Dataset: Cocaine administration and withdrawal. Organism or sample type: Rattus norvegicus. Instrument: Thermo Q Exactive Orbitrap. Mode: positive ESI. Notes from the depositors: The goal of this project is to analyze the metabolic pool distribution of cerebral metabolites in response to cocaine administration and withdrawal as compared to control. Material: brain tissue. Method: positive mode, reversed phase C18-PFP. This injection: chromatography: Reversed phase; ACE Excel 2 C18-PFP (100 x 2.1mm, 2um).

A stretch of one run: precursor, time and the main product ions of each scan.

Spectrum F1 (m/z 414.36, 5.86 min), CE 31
301.26 100
371.19 77
295.26 38
381.25 35
369.30 27
389.28 20
397.23 19
395.32 18
302.20 13
382.41 11

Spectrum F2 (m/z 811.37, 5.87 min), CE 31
793.11 100
288.94 93
432.91 54
504.88 43
360.78 41
576.97 31
648.97 27
792.39 20
720.60 15
431.90 14

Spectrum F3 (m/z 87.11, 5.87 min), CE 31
55.08 100
69.08 51
57.09 8

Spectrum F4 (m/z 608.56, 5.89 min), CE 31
591.19 100
590.56 21
575.34 12
325.18 12
559.46 8
589.50 6

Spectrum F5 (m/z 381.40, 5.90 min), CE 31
349.53 100
363.39 95
358.87 68
339.48 62
305.18 50
305.92 49
321.24 49
330.36 44
301.40 31
167.05 31

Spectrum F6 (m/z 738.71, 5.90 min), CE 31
695.49 100
597.49 34
473.03 30
694.74 22
705.49 22
720.82 18
432.76 16
707.41 15
677.60 14
721.58 11

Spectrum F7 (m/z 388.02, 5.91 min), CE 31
371.16 100
359.00 85
369.28 72
370.35 66
355.19 37
341.14 25
326.75 23
356.27 20
377.00 17
172.11 17

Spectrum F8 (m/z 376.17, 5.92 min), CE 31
359.14 100
343.33 87
357.20 71
345.24 69
329.34 57
344.30 43
286.23 31
291.39 29
311.42 27
348.06 27

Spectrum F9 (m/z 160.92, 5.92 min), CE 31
128.98 100
143.07 4

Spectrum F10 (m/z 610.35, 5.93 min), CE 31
592.24 100
593.23 29
591.32 28
355.05 7
549.36 6
560.34 5
561.40 5

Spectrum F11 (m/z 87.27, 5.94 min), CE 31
55.16 100
69.07 59
57.09 11

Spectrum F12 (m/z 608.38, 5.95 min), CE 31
591.24 100
590.43 38
559.37 14
589.57 12
575.49 6
549.36 4
